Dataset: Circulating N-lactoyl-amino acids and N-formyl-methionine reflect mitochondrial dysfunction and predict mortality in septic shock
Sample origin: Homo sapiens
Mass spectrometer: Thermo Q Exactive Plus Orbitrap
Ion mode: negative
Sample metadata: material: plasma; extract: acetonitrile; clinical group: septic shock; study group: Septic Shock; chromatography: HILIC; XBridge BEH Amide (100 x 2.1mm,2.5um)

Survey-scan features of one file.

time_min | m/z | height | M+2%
3.89 | 399.166 | 4.4e5 | -
3.89 | 363.049 | 3.7e5 | -
3.89 | 167.837 | 3.6e5 | -
3.89 | 98.967 | 3.1e5 | -
3.89 | 330.029 | 2.6e5 | -
3.89 | 366.037 | 2.4e5 | -
3.89 | 344.055 | 2.2e5 | -
3.89 | 189.041 | 2.1e5 | -
3.89 | 511.255 | 1.3e5 | -
3.89 | 365.046 | 1.2e5 | -
3.89 | 381.041 | 1.1e5 | -
3.89 | 246.081 | 1.1e5 | -
3.89 | 234.976 | 9.2e4 | -
3.89 | 113.036 | 6.5e4 | -
3.89 | 337.058 | 6.0e4 | -
3.91 | 506.113 | 8.9e5 | -
3.91 | 87.045 | 7.1e5 | -
3.91 | 429.166 | 3.0e5 | -
3.91 | 241.145 | 2.8e5 | -
3.91 | 195.811 | 2.5e5 | -
3.91 | 124.002 | 2.4e5 | -
3.91 | 289.998 | 1.8e5 | -
3.91 | 289.051 | 1.4e5 | -
3.91 | 251.129 | 1.4e5 | -
3.91 | 127.001 | 8.8e4 | -
3.91 | 189.077 | 5.8e4 | -
3.91 | 90.010 | 5.7e4 | -
3.93 | 261.088 | 8.2e5 | -
3.93 | 287.054 | 4.0e5 | -
3.93 | 262.987 | 3.8e5 | -
3.93 | 195.088 | 2.7e5 | -
3.93 | 231.064 | 2.2e5 | -
3.93 | 201.008 | 1.9e5 | -
3.93 | 211.048 | 1.7e5 | -
3.93 | 233.103 | 1.1e5 | -
3.93 | 189.113 | 9.9e4 | -
3.93 | 226.060 | 9.1e4 | -
3.93 | 214.109 | 7.9e4 | -
3.93 | 269.051 | 7.7e4 | -
3.93 | 195.078 | 7.2e4 | -
3.93 | 233.061 | 6.8e4 | -
3.93 | 106.041 | 6.6e4 | -
3.93 | 315.181 | 6.5e4 | -
3.93 | 236.971 | 6.1e4 | -
3.93 | 293.176 | 5.8e4 | -
3.93 | 181.000 | 5.8e4 | -
3.95 | 201.054 | 1.1e6 | 30
3.95 | 279.099 | 6.7e5 | -
3.95 | 184.062 | 5.5e5 | -
3.95 | 325.081 | 3.5e5 | -
3.95 | 160.062 | 3.5e5 | -
3.95 | 143.035 | 3.1e5 | -
3.95 | 191.020 | 2.5e5 | -
3.95 | 235.073 | 2.1e5 | -
3.95 | 206.046 | 2.1e5 | -
3.95 | 170.057 | 2.0e5 | -
3.95 | 229.145 | 1.6e5 | -
3.95 | 83.050 | 1.3e5 | -
3.95 | 248.096 | 1.2e5 | -
3.95 | 425.182 | 9.1e4 | -
3.95 | 385.031 | 8.3e4 | -
3.95 | 119.947 | 7.3e4 | -
3.95 | 220.976 | 6.5e4 | -
3.95 | 236.057 | 6.3e4 | -
3.95 | 181.124 | 5.5e4 | -
3.97 | 401.146 | 9.9e5 | -
3.97 | 172.098 | 5.8e5 | -
3.97 | 141.056 | 2.3e5 | -
3.97 | 153.019 | 1.7e5 | -
3.97 | 330.138 | 1.2e5 | -
3.97 | 228.028 | 8.7e4 | -
3.97 | 125.900 | 8.4e4 | -
3.97 | 185.046 | 7.8e4 | -
3.99 | 131.071 | 7.0e5 | -
3.99 | 178.018 | 4.2e5 | -
3.99 | 116.018 | 2.4e5 | -
3.99 | 195.041 | 1.6e5 | -
3.99 | 340.948 | 1.2e5 | -
3.99 | 255.822 | 7.7e4 | -
3.99 | 257.820 | 7.0e4 | -
3.99 | 74.962 | 6.6e4 | -
3.99 | 200.986 | 5.5e4 | -
4.01 | 83.025 | 1.1e6 | -
4.01 | 282.990 | 7.8e5 | -
4.01 | 327.072 | 6.6e5 | -
4.01 | 129.019 | 4.2e5 | -
4.01 | 82.954 | 3.9e5 | -
4.01 | 84.951 | 1.7e5 | -
4.01 | 194.906 | 1.7e5 | -
4.01 | 319.991 | 1.5e5 | -
4.01 | 263.003 | 1.5e5 | -
4.01 | 273.108 | 1.2e5 | -
4.01 | 307.991 | 1.2e5 | -
4.01 | 414.097 | 1.1e5 | -
4.01 | 208.935 | 5.2e4 | -
4.03 | 393.050 | 2.9e5 | -
4.03 | 228.065 | 1.3e5 | -
4.03 | 175.098 | 1.1e5 | -
4.03 | 378.242 | 8.6e4 | -
4.03 | 265.076 | 7.8e4 | -
